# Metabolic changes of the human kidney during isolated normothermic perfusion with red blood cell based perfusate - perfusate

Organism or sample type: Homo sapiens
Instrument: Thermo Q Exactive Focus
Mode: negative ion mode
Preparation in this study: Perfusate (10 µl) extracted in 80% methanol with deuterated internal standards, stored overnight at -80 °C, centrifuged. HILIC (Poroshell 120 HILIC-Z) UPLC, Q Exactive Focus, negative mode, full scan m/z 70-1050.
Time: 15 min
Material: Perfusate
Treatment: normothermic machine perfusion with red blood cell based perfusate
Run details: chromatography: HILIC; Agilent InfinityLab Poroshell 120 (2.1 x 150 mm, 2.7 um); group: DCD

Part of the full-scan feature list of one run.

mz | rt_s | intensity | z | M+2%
246.950 | 694 | 7.8e4 | - | -
162.041 | 694 | 6.4e4 | - | -
439.086 | 694 | 4.9e4 | - | -
159.965 | 694 | 3.5e4 | - | -
158.993 | 694 | 1.5e5 | - | -
292.923 | 694 | 9.1e4 | - | -
98.974 | 694 | 9.0e4 | - | -
456.085 | 694 | 8.4e4 | - | -
216.928 | 694 | 8.1e4 | - | -
238.918 | 694 | 5.5e4 | - | -
463.066 | 694 | 3.7e4 | - | -
175.946 | 694 | 3.6e4 | - | -
192.911 | 694 | 3.1e4 | - | -
252.924 | 694 | 3.0e4 | - | -
258.877 | 694 | 4.5e4 | - | -
203.019 | 694 | 3.0e4 | - | -
288.949 | 694 | 3.0e4 | - | -
197.895 | 695 | 1.9e5 | 1 | -
178.951 | 695 | 1.0e5 | - | -
181.900 | 695 | 6.1e4 | - | -
203.916 | 695 | 4.5e4 | - | -
178.884 | 695 | 4.5e4 | - | -
198.893 | 695 | 4.3e4 | - | -
232.998 | 695 | 3.2e4 | - | -
386.039 | 695 | 1.1e5 | - | -
389.050 | 695 | 7.0e4 | - | -
234.933 | 695 | 1.5e5 | - | -
314.889 | 696 | 1.4e5 | - | -
157.087 | 696 | 6.1e4 | - | -
186.965 | 696 | 4.0e4 | - | -
314.899 | 696 | 1.2e5 | - | -
541.053 | 696 | 5.5e4 | - | -
370.910 | 696 | 1.6e5 | - | -
154.015 | 696 | 4.3e4 | - | -
294.915 | 697 | 1.8e5 | - | -
384.055 | 698 | 4.0e4 | - | -
90.010 | 698 | 3.3e4 | - | -
354.915 | 698 | 3.2e4 | - | -
125.900 | 698 | 4.5e4 | - | -
270.908 | 699 | 1.4e5 | - | -
388.876 | 699 | 5.9e4 | - | -
680.126 | 700 | 5.8e4 | - | -
174.899 | 700 | 2.5e5 | - | -
259.022 | 700 | 9.5e4 | - | -
276.880 | 700 | 8.0e4 | - | -
124.040 | 700 | 6.9e4 | - | -
560.019 | 700 | 6.2e4 | - | -
260.077 | 701 | 1.1e5 | - | -
161.046 | 701 | 1.1e5 | - | -
535.072 | 701 | 1.4e5 | - | -
186.928 | 701 | 1.3e5 | - | -
679.124 | 701 | 2.8e5 | - | -
439.086 | 701 | 1.1e5 | - | -
394.872 | 702 | 1.1e5 | - | -
156.895 | 702 | 2.2e5 | - | -
118.999 | 702 | 9.5e4 | - | -
289.076 | 702 | 2.2e5 | - | -
436.885 | 702 | 7.0e4 | - | -
79.966 | 702 | 6.7e4 | - | -
76.979 | 703 | 2.7e5 | - | -
360.949 | 703 | 2.2e5 | - | -
538.857 | 703 | 7.7e4 | - | -
205.035 | 703 | 2.4e5 | - | -
76.978 | 703 | 1.2e5 | - | -
202.988 | 703 | 1.7e5 | - | -
466.863 | 703 | 2.8e5 | 1 | -
353.927 | 703 | 2.3e5 | - | -
445.035 | 703 | 2.2e5 | - | -
724.828 | 703 | 2.0e5 | - | -
467.047 | 703 | 1.6e5 | - | -
115.003 | 703 | 1.3e5 | - | -
935.893 | 703 | 1.2e5 | - | -
995.328 | 704 | 2.1e5 | - | -
819.872 | 704 | 2.0e5 | - | -
584.799 | 704 | 1.9e5 | - | -
642.825 | 704 | 1.6e5 | - | -
350.049 | 704 | 1.4e5 | - | -
450.845 | 704 | 1.2e5 | - | -
791.327 | 704 | 2.9e5 | - | -
713.836 | 704 | 2.4e5 | - | -
78.956 | 704 | 2.4e5 | - | -
801.816 | 704 | 2.0e5 | - | -
372.890 | 705 | 2.9e5 | - | -
570.800 | 705 | 1.7e5 | - | -
663.853 | 705 | 1.5e5 | - | -
711.361 | 705 | 1.5e5 | - | -
388.867 | 705 | 2.3e5 | - | -
839.813 | 705 | 1.6e5 | - | -
813.964 | 705 | 1.5e5 | - | -
348.865 | 705 | 1.1e5 | - | -
820.371 | 705 | 1.7e5 | - | -
751.835 | 706 | 2.1e5 | - | -
791.828 | 706 | 2.6e5 | - | -
568.840 | 706 | 2.2e5 | - | -
177.964 | 706 | 2.2e5 | - | -
149.009 | 706 | 1.8e5 | - | -
731.892 | 706 | 1.4e5 | - | -
625.856 | 707 | 2.4e5 | - | -
357.910 | 707 | 1.9e5 | - | -
359.109 | 707 | 1.1e5 | - | -
467.362 | 707 | 1.7e5 | - | -
974.274 | 707 | 1.2e5 | - | -
193.024 | 707 | 2.6e5 | - | -
643.325 | 707 | 1.9e5 | - | -
626.838 | 707 | 1.9e5 | - | -
70.419 | 707 | 1.2e5 | - | -
564.833 | 707 | 1.2e5 | - | -
636.823 | 707 | 1.2e5 | - | -
879.308 | 708 | 1.9e5 | - | -
889.795 | 708 | 1.8e5 | - | -
93.981 | 708 | 1.4e5 | - | -
548.845 | 708 | 1.8e5 | - | -
538.857 | 708 | 1.0e5 | - | -
86.975 | 708 | 2.5e5 | - | -
534.871 | 708 | 1.8e5 | - | -
935.892 | 708 | 1.6e5 | - | -
554.844 | 708 | 2.9e5 | 2 | -
393.877 | 708 | 2.3e5 | - | -
177.040 | 708 | 1.9e5 | - | -
714.819 | 709 | 1.9e5 | - | -
450.845 | 709 | 1.3e5 | - | -
412.847 | 709 | 1.1e5 | - | -
101.024 | 709 | 1.0e5 | - | -
329.029 | 709 | 1.0e5 | - | -
426.021 | 709 | 2.9e5 | - | -
284.267 | 709 | 1.2e5 | - | -
732.391 | 709 | 1.6e5 | - | -
103.040 | 709 | 1.6e5 | - | -
164.011 | 709 | 1.3e5 | - | -
403.832 | 710 | 2.2e5 | - | -
199.957 | 710 | 2.1e5 | - | -
252.944 | 710 | 1.9e5 | - | -
118.999 | 710 | 8.8e4 | - | -
105.019 | 710 | 1.6e5 | - | -
348.104 | 710 | 1.3e5 | - | -
348.865 | 710 | 1.1e5 | - | -
584.975 | 710 | 1.1e5 | - | -
156.895 | 711 | 2.9e5 | - | -
115.003 | 711 | 1.0e5 | - | -
636.824 | 711 | 1.2e5 | - | -
85.029 | 711 | 8.1e4 | - | -
196.914 | 711 | 1.8e5 | - | -
394.836 | 712 | 2.0e5 | - | -
450.845 | 712 | 1.3e5 | - | -
324.937 | 712 | 8.0e4 | - | -
174.900 | 712 | 2.2e5 | - | -
394.872 | 712 | 1.6e5 | - | -
252.944 | 712 | 1.4e5 | - | -
149.009 | 712 | 8.7e4 | - | -
217.003 | 713 | 1.9e5 | - | -
289.076 | 713 | 1.8e5 | - | -
320.062 | 713 | 1.7e5 | - | -
412.847 | 713 | 1.3e5 | - | -
802.798 | 713 | 9.3e4 | - | -
496.026 | 713 | 9.4e4 | - | -
727.791 | 713 | 8.0e4 | - | -
175.005 | 714 | 2.4e5 | - | -
233.155 | 714 | 1.2e5 | - | -
235.923 | 714 | 1.2e5 | - | -
329.029 | 714 | 1.0e5 | - | -
162.894 | 714 | 1.4e5 | - | -
360.957 | 714 | 9.5e4 | - | -
348.865 | 714 | 9.0e4 | - | -
166.975 | 714 | 1.0e5 | - | -
186.929 | 714 | 1.6e5 | - | -
466.863 | 715 | 1.3e5 | - | -
101.024 | 715 | 1.2e5 | - | -
585.971 | 715 | 5.5e4 | - | -
171.102 | 715 | 1.1e5 | - | -
465.042 | 715 | 7.0e4 | - | -
194.410 | 715 | 1.3e5 | - | -
186.930 | 715 | 1.1e5 | - | -
294.890 | 715 | 8.8e4 | - | -
161.045 | 716 | 1.2e5 | - | -
350.741 | 716 | 2.4e5 | - | -
201.413 | 716 | 1.9e5 | - | -
116.071 | 716 | 8.9e4 | - | -
294.999 | 716 | 8.6e4 | - | -
366.044 | 716 | 8.0e4 | - | -
452.843 | 716 | 5.3e4 | - | -
159.103 | 716 | 1.1e5 | - | -
144.111 | 717 | 8.6e4 | - | -
270.908 | 717 | 8.5e4 | - | -
85.029 | 717 | 8.7e4 | - | -
378.912 | 717 | 6.7e4 | - | -
96.960 | 717 | 6.7e4 | - | -
584.799 | 717 | 4.4e4 | - | -
121.039 | 717 | 2.1e5 | - | -
272.887 | 717 | 1.6e5 | - | -
88.040 | 718 | 7.2e4 | - | -
348.816 | 718 | 1.3e5 | - | -
79.966 | 718 | 4.5e4 | - | -
87.045 | 718 | 6.5e4 | - | -
136.991 | 718 | 5.7e4 | - | -
484.025 | 718 | 5.7e4 | - | -
156.893 | 719 | 1.6e5 | - | -
152.035 | 719 | 6.7e4 | - | -
254.371 | 719 | 5.9e4 | - | -
177.964 | 719 | 1.1e5 | - | -
160.893 | 719 | 9.3e4 | - | -
393.857 | 719 | 8.4e4 | - | -
394.872 | 719 | 6.5e4 | - | -
315.041 | 719 | 5.5e4 | - | -
186.929 | 720 | 8.2e4 | - | -
935.892 | 720 | 4.3e4 | - | -
351.100 | 720 | 1.4e5 | - | -
174.900 | 721 | 1.4e5 | - | -
612.757 | 721 | 4.6e4 | - | -
111.020 | 721 | 4.3e4 | - | -
182.094 | 721 | 8.2e4 | - | -
124.040 | 721 | 7.3e4 | - | -
119.001 | 721 | 5.3e4 | - | -
171.103 | 721 | 9.3e4 | - | -
164.011 | 721 | 7.7e4 | - | -
294.890 | 721 | 6.0e4 | - | -
140.986 | 721 | 4.7e4 | - | -
180.900 | 722 | 1.3e5 | - | -
162.982 | 722 | 7.0e4 | - | -
202.948 | 722 | 6.7e4 | - | -
125.900 | 722 | 5.4e4 | - | -
585.973 | 722 | 3.2e4 | - | -
194.410 | 722 | 1.2e5 | - | -
241.217 | 722 | 5.5e4 | - | -
306.875 | 722 | 1.8e5 | - | -
130.087 | 722 | 8.8e4 | - | -
111.000 | 722 | 6.0e4 | - | -
625.855 | 722 | 4.2e4 | - | -
307.876 | 723 | 1.9e5 | - | -
96.976 | 723 | 5.2e4 | - | -
119.070 | 723 | 4.0e4 | - | -
79.966 | 723 | 3.4e4 | - | -
196.914 | 723 | 1.6e5 | - | -
349.098 | 723 | 7.3e4 | - | -
196.895 | 723 | 5.7e4 | - | -
122.023 | 723 | 3.6e4 | - | -
268.938 | 723 | 4.1e4 | - | -
157.087 | 723 | 6.3e4 | - | -
203.914 | 724 | 9.0e4 | - | -
828.782 | 724 | 7.6e4 | - | -
897.783 | 724 | 5.8e4 | - | -
327.840 | 724 | 5.0e4 | - | -
414.980 | 724 | 1.1e5 | - | -
916.761 | 724 | 1.0e5 | - | -
721.824 | 724 | 8.4e4 | - | -
175.005 | 725 | 1.5e5 | - | -
138.013 | 725 | 1.4e5 | - | -
165.951 | 725 | 1.2e5 | - | -
306.376 | 725 | 1.2e5 | - | -
168.050 | 725 | 8.5e4 | - | -
74.033 | 725 | 5.3e4 | - | -
154.966 | 725 | 4.9e4 | - | -
394.883 | 725 | 4.1e4 | - | -
740.802 | 725 | 1.7e5 | - | -
545.862 | 725 | 5.0e4 | - | -
359.109 | 725 | 3.6e4 | - | -
174.900 | 725 | 1.3e5 | - | -
76.979 | 725 | 1.1e5 | - | -
809.804 | 725 | 7.1e4 | - | -
125.900 | 725 | 4.3e4 | - | -
484.025 | 725 | 4.0e4 | - | -
272.063 | 725 | 3.9e4 | - | -
115.007 | 726 | 2.8e5 | - | -
276.880 | 726 | 7.5e4 | - | -
195.051 | 726 | 7.0e4 | - | -
172.958 | 726 | 6.4e4 | - | -
145.050 | 726 | 4.7e4 | - | -
308.877 | 726 | 4.1e4 | - | -
445.794 | 726 | 3.1e4 | - | -
109.041 | 726 | 1.2e5 | - | -
79.957 | 726 | 4.4e4 | - | -
633.843 | 726 | 8.6e4 | - | -
171.139 | 726 | 8.1e4 | - | -
241.217 | 726 | 4.1e4 | - | -
679.125 | 726 | 3.3e4 | - | -
351.098 | 727 | 8.4e4 | - | -
111.020 | 727 | 5.3e4 | - | -
444.796 | 727 | 4.8e4 | - | -
428.102 | 727 | 3.0e4 | - | -
236.971 | 727 | 3.9e4 | - | -
140.011 | 727 | 1.4e5 | - | -
199.171 | 727 | 6.5e4 | - | -
311.352 | 727 | 3.7e4 | - | -
117.056 | 727 | 3.4e4 | - | -
652.822 | 728 | 6.8e4 | - | -
778.757 | 728 | 8.3e4 | - | -
157.087 | 728 | 6.1e4 | - | -
241.012 | 728 | 5.6e4 | - | -
274.938 | 728 | 4.0e4 | - | -
315.254 | 728 | 3.3e4 | - | -
168.050 | 729 | 7.1e4 | - | -
252.944 | 729 | 5.5e4 | - | -
125.900 | 729 | 3.7e4 | - | -
79.957 | 729 | 3.6e4 | - | -
486.854 | 729 | 5.3e4 | - | -
205.160 | 729 | 5.2e4 | - | -
313.356 | 729 | 4.8e4 | - | -
123.989 | 729 | 4.2e4 | - | -
157.087 | 729 | 6.2e4 | - | -
199.957 | 729 | 5.9e4 | - | -
196.895 | 729 | 5.8e4 | - | -
935.739 | 729 | 5.4e4 | - | -
113.024 | 729 | 3.5e4 | - | -
96.986 | 729 | 3.2e4 | - | -
296.874 | 729 | 3.1e4 | - | -
566.840 | 730 | 1.1e5 | - | -
187.107 | 730 | 6.5e4 | - | -
177.964 | 730 | 5.0e4 | - | -
481.987 | 730 | 7.0e4 | - | -
157.043 | 730 | 5.1e4 | - | -
308.877 | 730 | 3.3e4 | - | -
182.094 | 731 | 8.5e4 | - | -
160.968 | 731 | 4.6e4 | - | -
213.916 | 732 | 2.0e5 | - | -
430.299 | 732 | 6.7e4 | - | -
311.352 | 732 | 5.0e4 | - | -
759.780 | 732 | 4.6e4 | - | -
221.104 | 732 | 3.7e4 | - | -
119.070 | 732 | 3.6e4 | - | -
412.846 | 732 | 3.1e4 | - | -
524.810 | 732 | 3.1e4 | - | -
140.012 | 732 | 1.5e5 | - | -
174.890 | 732 | 9.6e4 | - | -
640.751 | 732 | 8.4e4 | - | -
157.044 | 732 | 6.0e4 | - | -
621.930 | 732 | 5.8e4 | - | -
597.974 | 732 | 4.3e4 | - | -
797.889 | 732 | 4.1e4 | - | -
157.035 | 732 | 4.0e4 | - | -
245.015 | 732 | 3.5e4 | - | -
79.957 | 732 | 3.3e4 | - | -
455.079 | 732 | 3.0e4 | - | -
290.889 | 732 | 2.0e5 | - | -
258.918 | 732 | 6.9e4 | - | -
276.972 | 732 | 5.6e4 | - | -
185.941 | 732 | 5.4e4 | - | -
111.947 | 732 | 5.1e4 | - | -
288.083 | 732 | 3.7e4 | - | -
427.835 | 732 | 3.6e4 | - | -
341.818 | 732 | 3.3e4 | - | -
253.217 | 732 | 3.2e4 | - | -
149.072 | 733 | 8.5e4 | - | -
430.833 | 733 | 5.7e4 | - | -
160.968 | 733 | 5.2e4 | - | -
135.045 | 733 | 3.2e4 | - | -
136.991 | 733 | 6.8e4 | - | -
296.873 | 733 | 4.7e4 | - | -
139.081 | 733 | 4.7e4 | - | -
428.831 | 733 | 1.9e5 | - | -
389.881 | 733 | 1.4e5 | - | -
604.794 | 733 | 6.8e4 | - | -
153.992 | 733 | 3.5e4 | - | -
445.794 | 733 | 3.5e4 | - | -
171.103 | 734 | 1.1e5 | - | -
348.845 | 734 | 1.0e5 | - | -
116.959 | 734 | 8.1e4 | - | -
351.093 | 734 | 4.0e4 | - | -
97.977 | 734 | 3.1e4 | - | -
128.951 | 734 | 5.1e4 | - | -
167.985 | 734 | 3.4e4 | - | -
214.916 | 735 | 2.0e5 | - | -
182.093 | 735 | 6.2e4 | - | -
583.818 | 735 | 5.5e4 | - | -
678.706 | 735 | 3.3e4 | - | -
79.957 | 735 | 3.1e4 | - | -
115.007 | 735 | 2.9e5 | - | -
194.946 | 735 | 9.8e4 | - | -
171.006 | 735 | 4.7e4 | - | -
309.900 | 735 | 4.5e4 | - | -
256.966 | 735 | 4.2e4 | - | -
83.033 | 735 | 3.9e4 | - | -
455.080 | 735 | 3.6e4 | - | -
464.788 | 735 | 2.7e5 | - | -
171.140 | 735 | 1.1e5 | - | -
346.856 | 735 | 1.1e5 | - | -
466.787 | 735 | 6.3e4 | - | -
410.845 | 735 | 5.9e4 | - | -
294.903 | 735 | 5.0e4 | - | -
177.964 | 735 | 4.8e4 | - | -
95.986 | 735 | 4.7e4 | - | -
482.033 | 735 | 4.2e4 | - | -
149.009 | 735 | 3.7e4 | - | -
248.973 | 735 | 3.4e4 | - | -
116.978 | 735 | 3.1e4 | - | -
192.957 | 736 | 2.5e5 | - | -
384.056 | 736 | 2.0e5 | - | -
94.990 | 736 | 1.1e5 | - | -
467.047 | 736 | 8.7e4 | - | -
342.316 | 736 | 7.0e4 | - | -
675.961 | 736 | 6.9e4 | - | -
250.145 | 736 | 6.1e4 | - | -
207.014 | 736 | 4.5e4 | - | -
125.900 | 736 | 4.2e4 | - | -
230.913 | 736 | 4.1e4 | - | -
248.889 | 736 | 4.7e4 | - | -
79.957 | 736 | 4.0e4 | - | -
154.966 | 736 | 3.6e4 | - | -
287.082 | 736 | 2.3e5 | - | -
175.006 | 736 | 9.0e4 | - | -
182.094 | 736 | 7.3e4 | - | -
134.865 | 736 | 3.8e4 | - | -
